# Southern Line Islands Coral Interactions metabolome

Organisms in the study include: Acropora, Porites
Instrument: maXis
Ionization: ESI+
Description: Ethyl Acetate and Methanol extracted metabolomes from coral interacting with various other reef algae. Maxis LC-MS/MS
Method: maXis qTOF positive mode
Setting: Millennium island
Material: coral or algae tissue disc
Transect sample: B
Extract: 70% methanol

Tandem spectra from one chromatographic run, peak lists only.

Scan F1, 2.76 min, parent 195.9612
110.0039 [229], 111.8443 [126], 114.9705 [132], 116.9342 [187], 116.9701 [319], 119.0913 [193], 131.0037 [277], 131.0857 [265], 131.9713 [259], 132.9953 [235], 134.9396 [223], 135.1153 [120], 137.0563 [247], 138.9485 [180], 138.9542 [283], 138.9637 [343], 140.9089 [283], 140.9490 [319], 145.0760 [271], 152.9510 [518], 156.1013 [295], 156.9620 [500], 166.8150 [235], 171.9618 [277], 174.9702 [999], 175.9755 [259], 178.9103 [235], 180.9285 [301]

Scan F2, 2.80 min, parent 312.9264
90.0539 [339], 136.0747 [410], 144.9225 [241], 166.9177 [410], 180.0246 [241], 182.9310 [357], 186.9149 [116], 191.1755 [392], 211.9077 [437], 214.8907 [348], 226.0516 [178], 227.8806 [303], 246.8982 [526], 250.9279 [482], 251.9146 [553], 252.9043 [178], 258.8962 [419], 259.8867 [312], 260.9080 [330], 269.9151 [500], 276.9139 [999], 277.0142 [232], 278.8989 [294], 278.9222 [357], 294.9204 [303]

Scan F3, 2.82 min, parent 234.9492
96.9343 [359], 132.8988 [446], 134.9440 [514], 136.9187 [349], 149.9465 [291], 152.9296 [340], 152.9525 [534], 152.9739 [68], 154.9297 [349], 156.9779 [388], 157.0226 [427], 168.9681 [301], 186.9257 [514], 187.9203 [145], 192.0433 [58], 193.9456 [427], 198.9332 [757], 199.9140 [330], 200.9227 [407], 203.9555 [456], 216.9384 [330], 217.2428 [155], 222.9383 [398], 228.0970 [213], 228.8671 [271], 232.9621 [466], 234.9462 [999]

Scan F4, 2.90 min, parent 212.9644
46.0591 [527], 88.9543 [582], 96.9403 [483], 115.9692 [505], 120.9516 [329], 122.9688 [209], 133.1009 [461], 133.9749 [582], 134.9765 [373], 136.9165 [395], 138.9653 [999], 139.9678 [483], 140.9845 [505], 145.9114 [428], 148.9490 [406], 161.9337 [209], 167.0335 [406], 172.9183 [373], 174.9684 [670], 194.9449 [395], 204.9830 [560]

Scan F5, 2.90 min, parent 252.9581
115.9692 [491], 121.1592 [254], 139.0744 [500], 139.9960 [289], 144.0614 [315], 149.0219 [307], 149.1337 [403], 156.9703 [368], 161.9540 [280], 172.8764 [386], 174.9841 [710], 180.9149 [412], 183.9042 [289], 198.9260 [964], 199.9282 [394], 200.9087 [202], 210.9211 [289], 216.9448 [342], 217.9417 [342], 218.8918 [342], 234.9464 [999], 234.9776 [447], 235.9569 [412], 236.9005 [324], 236.9404 [386], 237.8941 [272], 250.8640 [272], 252.9607 [237]

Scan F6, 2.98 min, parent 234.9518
106.9898 [451], 116.9271 [408], 122.9644 [548], 124.9120 [494], 126.9332 [526], 132.9517 [333], 140.9537 [398], 149.0073 [462], 150.9627 [483], 152.9469 [398], 158.9213 [269], 166.9769 [462], 168.9256 [462], 174.9394 [322], 175.0842 [473], 177.9001 [580], 180.9151 [419], 180.9660 [451], 184.9394 [526], 184.9718 [398], 186.9313 [301], 198.9298 [601], 200.9031 [483], 214.9492 [354], 216.9351 [451], 218.7446 [559], 231.9397 [440], 234.9504 [999]

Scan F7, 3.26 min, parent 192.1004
66.9581 [380], 68.0701 [230], 92.9015 [166], 98.9552 [278], 104.9511 [174], 104.9953 [389], 106.0674 [365], 113.0070 [357], 116.9378 [420], 121.0868 [325], 122.0567 [444], 124.9608 [222], 134.0577 [238], 134.9394 [111], 135.0597 [151], 136.9280 [262], 141.9668 [190], 149.0826 [547], 150.0930 [999], 167.8240 [40], 174.0821 [436], 181.0730 [341], 183.0737 [325], 192.1040 [674]

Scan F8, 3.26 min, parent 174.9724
94.8975 [362], 96.9402 [297], 100.0730 [326], 115.9670 [326], 119.8961 [326], 120.9381 [355], 124.9720 [384], 130.9785 [282], 134.9556 [239], 138.9453 [398], 139.9488 [181], 139.9677 [94], 140.9418 [116], 140.9584 [456], 152.9468 [311], 156.9619 [355], 174.9697 [999]

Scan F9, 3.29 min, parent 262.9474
55.0321 [247], 114.9708 [322], 116.0742 [569], 116.9551 [193], 125.9864 [387], 131.0378 [54], 135.9425 [483], 141.0105 [483], 166.9641 [451], 182.9392 [451], 184.9772 [333], 191.0573 [483], 194.9198 [440], 198.9289 [945], 200.9906 [430], 204.8890 [537], 216.9422 [505], 227.9168 [451], 232.9501 [419], 234.9478 [999], 244.9309 [387], 245.9361 [462], 252.9615 [462]

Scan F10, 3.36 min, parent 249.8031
97.0755 [434], 100.0750 [662], 101.9492 [423], 111.0773 [445], 113.0726 [467], 116.9313 [434], 131.0787 [500], 134.9440 [478], 146.0580 [434], 164.0807 [619], 167.9168 [456], 172.9103 [510], 177.0912 [500], 182.9283 [576], 189.9199 [510], 191.9164 [554], 198.9265 [749], 216.9407 [510], 218.0913 [423], 222.0951 [467], 223.1820 [434], 224.1166 [586], 233.0881 [478], 234.0874 [456], 234.9470 [999], 235.0923 [706], 246.0920 [662], 247.1203 [510]

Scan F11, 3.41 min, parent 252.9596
115.0751 [403], 126.9691 [362], 150.9573 [274], 158.9264 [274], 160.8996 [218], 169.0459 [266], 173.9300 [322], 174.9842 [250], 175.9649 [459], 180.9286 [395], 197.0821 [282], 198.9248 [999], 199.9251 [250], 206.0502 [274], 216.9389 [644], 230.8528 [210], 231.9216 [105], 232.9259 [306], 234.9258 [226], 234.9496 [508], 252.9590 [346]

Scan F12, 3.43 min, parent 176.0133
69.9616 [254], 120.9533 [242], 122.9512 [93], 134.9465 [186], 138.9498 [999], 139.9513 [298], 156.9612 [478], 157.9743 [298], 158.9640 [186], 166.9538 [267], 170.1007 [236]

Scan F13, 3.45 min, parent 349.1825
50.0156 [39], 100.9630 [302], 171.0417 [250], 179.1073 [237], 204.8691 [223], 205.1284 [197], 214.9113 [197], 235.1241 [184], 238.9051 [302], 255.0709 [256], 256.8892 [315], 257.1221 [256], 273.7216 [223], 287.1357 [184], 315.1028 [243], 349.1787 [999]

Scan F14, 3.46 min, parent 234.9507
101.0170 [525], 104.9084 [303], 104.9594 [515], 123.0947 [394], 123.9684 [50], 140.9797 [313], 156.9803 [414], 158.9113 [343], 173.9248 [605], 180.9178 [444], 182.9769 [596], 195.9214 [494], 198.9417 [565], 203.9244 [464], 205.9016 [484], 210.8864 [222], 218.9271 [373], 219.9266 [504], 232.9684 [394], 234.9500 [999]

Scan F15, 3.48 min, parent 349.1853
85.9745 [153], 152.0989 [113], 171.1197 [90], 178.1178 [150], 203.0924 [107], 205.1397 [150], 217.8329 [163], 235.9396 [40], 239.0897 [110], 240.8656 [117], 250.9459 [113], 270.0264 [17], 274.8918 [130], 274.9149 [87], 281.1638 [110], 286.8860 [70], 297.8710 [130], 314.1778 [120], 331.1255 [73], 349.1839 [999]

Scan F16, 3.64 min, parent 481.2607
197.1824 [235], 212.0612 [190], 226.1143 [135], 249.0669 [195], 268.1587 [195], 281.9082 [195], 300.8528 [160], 305.0027 [195], 315.1554 [240], 334.8769 [215], 336.9049 [155], 346.9036 [245], 358.3584 [175], 362.9128 [255], 366.8591 [170], 368.8784 [250], 372.8069 [225], 372.8531 [200], 376.8644 [140], 391.8707 [200], 394.8866 [155], 400.3076 [260], 414.9011 [140], 433.8627 [165], 449.3074 [185], 462.2111 [165], 479.2716 [110], 481.2591 [999]

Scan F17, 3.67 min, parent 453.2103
153.0502 [367], 164.9155 [323], 166.2165 [419], 201.8520 [375], 227.0582 [294], 229.1533 [272], 230.9219 [330], 234.1393 [323], 234.9348 [404], 246.2514 [279], 266.9413 [272], 269.1408 [316], 277.1004 [264], 277.8994 [287], 283.2166 [250], 300.8462 [294], 335.1394 [338], 347.8647 [345], 353.8630 [360], 353.9080 [330], 357.8616 [345], 378.8301 [250], 382.9124 [367], 393.2061 [309], 396.7995 [433], 405.8582 [309], 451.2082 [999], 453.2169 [382]

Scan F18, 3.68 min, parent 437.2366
108.0464 [88], 123.0417 [113], 151.0722 [75], 161.0864 [92], 245.1066 [69], 248.1384 [107], 253.1388 [86], 270.8546 [80], 282.8853 [80], 289.3523 [75], 315.8416 [86], 321.8226 [69], 327.6507 [92], 330.8721 [73], 332.8663 [63], 337.8632 [86], 357.1355 [65], 360.8612 [80], 361.8600 [54], 379.8692 [61], 380.8784 [65], 391.8083 [86], 393.8121 [54], 403.2683 [63], 407.1666 [54], 419.1775 [54], 424.1717 [88], 437.2382 [999]

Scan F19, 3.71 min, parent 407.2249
121.0389 [144], 125.0344 [116], 188.0242 [107], 205.1199 [110], 215.1098 [116], 247.1456 [113], 248.9448 [132], 261.9122 [150], 264.9681 [138], 288.8616 [132], 299.2020 [144], 300.8567 [150], 301.3644 [169], 307.8740 [150], 312.8318 [175], 321.1946 [153], 321.3694 [126], 334.8628 [129], 340.8918 [110], 341.1711 [153], 341.2299 [126], 359.2449 [126], 365.2717 [150], 366.3528 [135], 366.9702 [132], 374.8894 [110], 405.1682 [227], 407.2234 [999]

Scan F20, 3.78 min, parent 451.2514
129.0993 [209], 167.0771 [151], 252.9391 [192], 267.1006 [131], 270.1963 [139], 275.9188 [123], 290.1010 [176], 298.9159 [250], 305.8484 [180], 309.8499 [176], 315.8590 [221], 329.0461 [176], 339.1958 [168], 341.2296 [151], 349.1724 [143], 350.3001 [225], 359.0634 [205], 367.8434 [168], 369.1921 [131], 378.8415 [168], 379.8377 [115], 384.7760 [143], 435.1738 [151], 442.1518 [160], 449.1883 [225], 449.2141 [188], 449.2479 [164], 451.2515 [999]

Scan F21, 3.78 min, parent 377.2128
109.1018 [274], 127.0295 [285], 133.0985 [344], 156.0763 [172], 164.9236 [199], 252.9771 [220], 255.0739 [204], 268.9448 [285], 270.0328 [258], 270.0982 [236], 272.9054 [252], 275.8527 [252], 278.9055 [183], 282.9050 [183], 286.0201 [247], 287.1454 [172], 289.0947 [247], 291.9851 [263], 294.9787 [199], 300.9254 [226], 302.8758 [226], 333.3527 [204], 338.8843 [381], 341.9726 [317], 348.9009 [242], 374.9044 [210], 375.1973 [215], 377.2122 [999]

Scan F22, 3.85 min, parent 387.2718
163.7954 [131], 178.1166 [324], 189.1227 [184], 196.1276 [136], 205.1276 [999], 206.1326 [149], 235.0691 [140], 258.0803 [153], 259.2038 [223], 262.8405 [145], 265.9375 [175], 268.8666 [114], 269.9218 [232], 273.8599 [127], 282.8751 [193], 286.9298 [219], 307.2176 [140], 315.9830 [101], 318.9369 [162], 319.9099 [140], 320.8592 [215], 329.0607 [136], 329.1040 [184], 329.3821 [202], 331.1653 [127], 343.1884 [145], 346.9039 [136], 365.8690 [153]

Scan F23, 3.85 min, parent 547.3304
96.9322 [225], 133.0817 [999], 169.0536 [376], 171.1119 [203], 177.1094 [330], 204.9519 [353], 218.1091 [263], 235.1240 [203], 260.2077 [330], 300.1355 [188], 309.1533 [338], 310.1689 [278], 330.9299 [188], 340.2186 [413], 353.9042 [278], 365.1764 [263], 374.1073 [233], 395.4804 [330], 403.7919 [113], 415.3597 [383], 439.0022 [195], 445.8257 [390], 450.1393 [330], 450.8195 [270], 485.9310 [278], 490.8792 [248], 507.2317 [360], 545.2436 [143]

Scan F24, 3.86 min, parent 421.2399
119.0825 [161], 123.1145 [182], 129.0564 [210], 183.0818 [136], 188.0786 [173], 195.9520 [128], 203.1208 [153], 236.1566 [157], 237.1762 [128], 258.9251 [202], 261.9153 [215], 263.8773 [149], 281.9052 [210], 291.1221 [157], 299.1394 [165], 302.8968 [145], 303.1428 [178], 316.9177 [186], 319.9258 [140], 335.1905 [132], 351.3703 [157], 352.3970 [190], 360.1053 [153], 361.2014 [136], 397.1604 [136], 419.1895 [161], 419.2238 [264], 421.2374 [999]

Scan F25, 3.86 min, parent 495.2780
121.1175 [112], 135.0736 [141], 189.0789 [190], 217.1168 [224], 234.8738 [146], 244.1633 [54], 257.0709 [210], 261.1138 [224], 272.1006 [205], 312.2053 [210], 333.1930 [112], 344.8275 [88], 344.8718 [185], 360.7968 [210], 372.8995 [151], 388.9532 [88], 391.0442 [224], 393.2079 [156], 408.7220 [88], 411.8423 [180], 413.4110 [317], 416.8700 [190], 429.8470 [161], 484.0900 [136], 493.2201 [141], 493.3036 [219], 493.4932 [93], 495.2804 [999]

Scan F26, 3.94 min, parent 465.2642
116.0615 [243], 140.9586 [181], 156.0616 [181], 158.0770 [181], 164.9157 [197], 215.0282 [155], 217.0906 [217], 227.1365 [202], 239.0530 [197], 262.9182 [243], 264.1589 [342], 302.8936 [228], 306.8413 [223], 307.0645 [207], 323.2300 [259], 335.0925 [243], 336.8983 [176], 337.2552 [331], 341.9364 [254], 345.0275 [212], 369.1927 [186], 370.8159 [166], 387.4596 [259], 393.9269 [228], 433.3207 [171], 449.2198 [160], 463.2439 [186], 465.2642 [999]

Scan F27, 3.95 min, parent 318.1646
104.9839 [236], 106.9487 [354], 157.0128 [360], 157.0877 [217], 159.1133 [273], 164.9209 [174], 177.0889 [223], 178.1180 [633], 184.1122 [205], 205.1304 [999], 207.1001 [248], 209.1156 [223], 216.9704 [223], 219.0834 [236], 227.0825 [186], 244.2164 [267], 255.0838 [205], 255.8982 [279], 256.1466 [254], 256.8830 [186], 258.1094 [211], 258.1637 [279], 261.8962 [273], 263.9099 [273], 282.8754 [298], 289.9012 [242], 299.1909 [335], 316.1910 [440]

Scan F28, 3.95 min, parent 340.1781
127.1082 [571], 138.0554 [602], 144.9563 [555], 156.1313 [619], 184.0447 [539], 185.1073 [714], 186.9233 [571], 189.1038 [634], 201.9965 [619], 239.1145 [650], 242.9088 [571], 244.8482 [714], 251.1606 [602], 256.9883 [619], 258.1477 [777], 259.0279 [840], 260.8605 [682], 261.8544 [967], 267.9246 [634], 268.9126 [919], 273.1163 [729], 275.1066 [729], 278.9226 [650], 279.9107 [698], 292.2339 [777], 301.9107 [619], 319.0119 [555], 319.8763 [999]

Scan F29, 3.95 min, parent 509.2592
205.1333 [592], 217.0936 [271], 225.1103 [437], 263.1281 [330], 295.2459 [242], 311.3552 [495], 318.8413 [262], 329.2055 [320], 335.8398 [262], 336.8691 [310], 337.0299 [504], 360.8879 [388], 385.8433 [349], 389.2284 [310], 404.8569 [543], 410.8417 [543], 417.0453 [340], 422.8368 [417], 428.8701 [320], 441.3369 [514], 441.8178 [601], 462.8156 [427], 466.8405 [340], 495.8531 [349], 506.8961 [281], 507.2725 [330], 509.2598 [999], 509.2656 [708]

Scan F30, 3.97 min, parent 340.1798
120.0772 [650], 131.0880 [840], 144.0782 [729], 148.1171 [682], 157.0777 [729], 171.1173 [714], 211.0599 [698], 211.1449 [793], 214.9902 [777], 217.1609 [824], 229.0270 [840], 251.9086 [682], 257.8823 [999], 268.9125 [666], 282.1327 [729], 286.8391 [618], 286.9334 [809], 289.8943 [967], 291.8869 [809], 299.0747 [682], 300.8913 [634], 303.0391 [650], 314.8875 [666], 321.1340 [634], 321.1875 [872], 329.8883 [904], 337.6678 [809], 338.1707 [761]

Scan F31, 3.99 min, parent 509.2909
155.0585 [214], 214.9053 [134], 269.1244 [139], 313.1272 [155], 317.0522 [118], 317.1763 [160], 325.1981 [139], 327.1139 [130], 342.8640 [180], 344.8015 [84], 349.2022 [227], 364.9101 [139], 367.8934 [222], 388.9413 [180], 407.8291 [189], 412.1734 [201], 415.1973 [214], 416.9918 [189], 421.8300 [76], 438.8311 [201], 472.8536 [122], 473.9882 [118], 474.2569 [130], 475.9792 [155], 506.3220 [172], 506.3533 [134], 507.2763 [126], 509.2935 [999]

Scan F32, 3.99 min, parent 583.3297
133.0595 [517], 233.1444 [415], 234.8615 [56], 291.1627 [483], 377.1429 [427], 399.1578 [505], 405.2128 [348], 411.0025 [415], 431.9250 [685], 437.1774 [359], 466.9388 [629], 470.3295 [337], 472.8233 [404], 479.5464 [584], 479.9867 [180], 506.8237 [326], 525.2148 [370], 526.2827 [180], 532.5886 [213], 532.7264 [281], 532.7631 [674], 532.7999 [213], 533.8110 [123], 580.8283 [202], 581.2733 [999], 581.3190 [393], 583.3252 [842]

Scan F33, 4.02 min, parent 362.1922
122.0128 [261], 133.0802 [216], 144.0732 [255], 193.0624 [228], 202.0612 [216], 205.1268 [322], 207.0511 [266], 213.1147 [344], 233.1687 [261], 249.9064 [278], 251.8862 [228], 253.0848 [228], 270.8806 [261], 282.8783 [239], 285.8990 [239], 290.8708 [261], 296.9133 [305], 309.8955 [239], 310.8983 [239], 315.9617 [272], 320.9304 [311], 328.8621 [244], 332.8914 [278], 339.8780 [283], 355.9289 [233], 359.1842 [261], 359.6823 [300], 362.1873 [999]

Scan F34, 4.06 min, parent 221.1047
94.9984 [447], 96.8972 [317], 98.0014 [447], 100.9330 [552], 129.0632 [505], 135.0413 [588], 138.9712 [576], 139.0392 [964], 143.0360 [540], 153.0588 [729], 157.0533 [917], 158.0594 [670], 161.0460 [400], 168.8933 [388], 171.0653 [494], 173.0649 [764], 175.0631 [317], 189.0801 [588], 193.0709 [517], 194.0866 [999], 203.0585 [529], 212.0924 [858], 213.1032 [353]

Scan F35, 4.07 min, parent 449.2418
138.1261 [411], 171.0443 [278], 174.9578 [246], 186.1240 [224], 197.0793 [246], 202.9309 [208], 225.1191 [262], 228.1693 [224], 240.0904 [673], 256.9338 [294], 257.9685 [251], 258.0965 [572], 266.1227 [272], 267.1017 [641], 276.1036 [256], 277.1089 [240], 285.1081 [999], 286.1195 [208], 286.9333 [240], 303.1169 [208], 304.8259 [256], 314.9297 [267], 317.0312 [289], 331.9446 [331], 335.1068 [224], 364.3897 [235], 415.4654 [262], 447.2039 [347]

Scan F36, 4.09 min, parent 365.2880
156.1374 [970], 157.1375 [135], 157.1550 [139], 168.1699 [190], 169.0667 [131], 169.0900 [175], 171.2240 [124], 178.1237 [200], 183.1483 [999], 185.1149 [222], 185.1588 [164], 195.0589 [117], 196.8559 [102], 205.1280 [532], 212.8855 [58], 217.1170 [171], 217.9066 [102], 233.0627 [153], 250.9303 [182], 252.8350 [102], 279.8907 [219], 281.2174 [139], 294.9518 [153], 300.8706 [150], 302.8970 [139], 310.8250 [113], 330.2245 [241], 348.2735 [135]

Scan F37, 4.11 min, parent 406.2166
133.0824 [67], 143.0004 [65], 144.0817 [90], 159.1122 [54], 166.0858 [68], 179.1208 [54], 180.7948 [58], 205.1343 [51], 221.0941 [45], 228.1815 [54], 229.0813 [85], 249.0580 [51], 250.9178 [67], 254.9376 [67], 314.1745 [55], 321.2018 [46], 334.8557 [65], 336.1498 [48], 338.8409 [81], 342.3634 [58], 345.8560 [48], 360.8274 [62], 367.8669 [74], 372.9191 [65], 374.1616 [51], 403.7043 [48], 404.3124 [59], 406.2182 [999]

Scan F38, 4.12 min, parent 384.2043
111.8739 [63], 133.0902 [84], 156.1362 [83], 177.1206 [84], 178.1147 [79], 183.1514 [329], 184.1554 [69], 187.1819 [98], 205.1298 [999], 267.8790 [79], 292.8841 [58], 294.3403 [90], 296.8622 [74], 309.8644 [60], 313.2087 [70], 317.2157 [63], 318.9241 [84], 319.0475 [81], 326.1647 [77], 332.0463 [60], 333.2442 [62], 333.8767 [106], 335.8762 [106], 342.8865 [95], 343.8860 [97], 351.9454 [83], 381.6986 [62], 384.2021 [79]

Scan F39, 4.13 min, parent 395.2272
121.1066 [734], 124.0814 [500], 133.0779 [546], 137.1262 [546], 144.0613 [640], 189.1036 [874], 195.1060 [999], 205.1270 [531], 206.0158 [500], 211.0656 [500], 213.1380 [749], 221.1353 [578], 223.0217 [687], 226.8873 [562], 255.1313 [749], 263.1601 [780], 266.1518 [671], 273.0536 [874], 273.1523 [578], 303.1705 [624], 312.8704 [500], 316.9674 [702], 322.9196 [562], 332.2165 [562], 342.8347 [687], 347.1715 [562], 352.9315 [718], 354.9010 [687]

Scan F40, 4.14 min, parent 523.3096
164.9181 [461], 205.1319 [223], 246.8921 [212], 266.9674 [217], 278.0721 [239], 282.1793 [190], 311.1899 [293], 321.1552 [233], 322.9911 [147], 325.2198 [223], 326.8118 [233], 342.8752 [217], 348.9942 [185], 354.2751 [250], 357.2445 [212], 362.4053 [244], 377.2629 [206], 386.4569 [212], 395.4845 [201], 417.0571 [342], 424.8728 [217], 442.4912 [223], 486.9451 [228], 518.7990 [130], 521.2488 [277], 521.2817 [315], 521.4225 [223], 523.3092 [999]

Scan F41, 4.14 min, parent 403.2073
102.0677 [854], 115.0729 [652], 126.0937 [724], 178.1284 [594], 181.1507 [782], 214.0630 [767], 235.0050 [594], 235.0569 [724], 256.9625 [709], 257.7735 [999], 261.9701 [666], 285.1392 [753], 295.0815 [594], 297.0438 [739], 317.8538 [579], 318.8908 [608], 318.9334 [565], 356.1581 [753], 357.8767 [825], 358.8691 [579], 359.1505 [680], 359.8788 [637], 359.9845 [739], 369.1924 [637], 374.1729 [767], 377.6806 [753], 386.4022 [825], 403.2094 [782]

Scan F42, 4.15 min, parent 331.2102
135.0505 [110], 135.0782 [142], 141.1096 [155], 145.9739 [129], 146.1013 [81], 163.0296 [142], 168.9087 [145], 176.1048 [94], 191.0930 [126], 199.0623 [139], 215.8809 [139], 223.0959 [168], 234.9287 [155], 235.9245 [207], 236.1688 [129], 243.1412 [94], 245.0646 [113], 246.9671 [162], 247.9282 [113], 252.9455 [133], 255.0994 [107], 256.8986 [120], 269.9283 [110], 280.9435 [81], 284.8938 [152], 309.8990 [126], 329.2448 [158], 331.2058 [999]

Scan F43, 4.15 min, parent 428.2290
61.0681 [72], 119.0825 [85], 121.9249 [72], 129.0496 [95], 133.0825 [180], 143.1121 [83], 144.0756 [83], 161.1368 [79], 166.0882 [81], 177.1072 [195], 221.1589 [98], 227.0732 [87], 245.1501 [95], 267.0942 [81], 292.8190 [87], 326.8872 [87], 357.8578 [100], 360.0826 [79], 360.8535 [95], 365.3894 [98], 372.8879 [85], 386.8364 [83], 391.1504 [78], 395.4091 [81], 425.2420 [98], 425.7141 [83], 426.0345 [89], 428.2305 [999]

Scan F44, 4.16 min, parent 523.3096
168.0020 [140], 173.0098 [119], 176.1285 [143], 206.1329 [87], 231.0372 [133], 281.1003 [126], 295.0677 [168], 303.1254 [136], 339.9808 [168], 350.9264 [129], 360.8950 [154], 381.1540 [129], 386.8403 [161], 386.8990 [126], 392.8330 [119], 404.8083 [94], 415.8384 [101], 417.9200 [154], 424.4685 [230], 433.0385 [122], 435.0204 [143], 446.8558 [140], 463.2775 [112], 490.3413 [171], 520.5500 [84], 520.8816 [157], 521.3016 [164], 523.3090 [999]

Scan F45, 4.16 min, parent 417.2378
118.0920 [557], 127.0295 [737], 133.0867 [917], 144.0756 [852], 164.1190 [491], 174.8761 [622], 175.1025 [999], 177.1072 [934], 191.0958 [590], 196.9143 [737], 210.1124 [672], 227.9468 [884], 235.0913 [819], 235.1362 [720], 247.1298 [540], 251.0846 [720], 296.8687 [606], 308.8209 [720], 313.1343 [672], 315.1238 [753], 319.1217 [590], 349.2246 [557], 370.8768 [524], 372.8802 [573], 387.2240 [442], 395.8525 [720], 396.8748 [524], 411.2286 [491]

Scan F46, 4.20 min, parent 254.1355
99.0859 [209], 138.9570 [663], 141.9928 [436], 149.0947 [354], 149.9050 [354], 155.9097 [236], 159.1094 [409], 168.9759 [291], 183.9067 [236], 183.9256 [345], 196.1219 [182], 198.9236 [999], 199.0285 [154], 216.9335 [454], 216.9435 [227], 218.1884 [45], 233.0471 [363], 234.9526 [854], 235.9455 [708], 237.1209 [318]

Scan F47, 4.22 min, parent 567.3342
135.0529 [249], 204.0268 [74], 225.0715 [22], 228.8795 [179], 306.8762 [179], 343.0126 [113], 343.2183 [126], 374.1770 [126], 375.8536 [109], 377.1743 [148], 387.0483 [170], 426.8035 [92], 444.8308 [118], 449.7430 [218], 451.2722 [87], 474.7908 [179], 475.0381 [100], 481.2353 [161], 481.8074 [140], 485.4139 [161], 504.2379 [161], 512.0893 [148], 549.8547 [100], 565.3112 [262], 567.3385 [999]

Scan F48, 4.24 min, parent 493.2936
133.0826 [247], 187.0675 [242], 222.9357 [199], 251.1479 [184], 331.1258 [189], 332.1769 [136], 332.8592 [136], 333.9240 [204], 347.8836 [204], 348.1583 [184], 348.9461 [209], 349.8538 [131], 356.8837 [179], 365.7056 [325], 374.2347 [238], 374.9396 [126], 379.1986 [175], 430.8260 [136], 432.9354 [199], 434.2450 [184], 440.1877 [189], 447.2645 [179], 450.3636 [238], 476.3186 [145], 490.1876 [170], 490.3198 [150], 491.2634 [276], 493.2972 [999]

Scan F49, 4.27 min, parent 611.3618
205.1228 [199], 309.1990 [126], 360.8916 [119], 381.7997 [324], 387.0913 [304], 412.0245 [251], 413.2657 [404], 424.8362 [271], 433.1714 [179], 437.0615 [172], 441.8930 [185], 447.9087 [265], 450.8832 [251], 463.9208 [364], 476.8312 [271], 481.0300 [218], 512.5262 [232], 516.2864 [192], 522.9874 [238], 549.1548 [199], 557.1968 [278], 563.0518 [251], 568.8091 [238], 571.0899 [218], 608.3148 [199], 609.1643 [199], 609.3510 [179], 611.3613 [999]

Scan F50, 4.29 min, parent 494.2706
107.9637 [465], 120.0794 [319], 133.0797 [431], 177.1127 [370], 288.9285 [336], 289.9520 [431], 298.8923 [405], 323.1416 [353], 336.1316 [319], 340.8368 [353], 368.8830 [388], 376.8845 [422], 381.7647 [431], 398.8443 [353], 401.3205 [336], 410.1320 [353], 410.8699 [379], 423.5123 [405], 439.6826 [482], 441.4288 [465], 452.2282 [405], 472.8327 [319], 477.8401 [388], 491.2557 [474], 491.3120 [319], 491.7841 [465], 492.2609 [379], 494.2741 [999]

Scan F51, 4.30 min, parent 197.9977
96.0372 [247], 110.9747 [224], 116.9293 [190], 120.9523 [735], 122.9472 [270], 125.0945 [287], 126.9691 [241], 127.8520 [304], 134.0556 [235], 138.9517 [551], 138.9554 [212], 139.9443 [195], 140.9420 [149], 142.0713 [184], 150.9549 [69], 156.9604 [999], 158.9775 [293], 170.1605 [247], 174.9686 [321], 182.9986 [144]
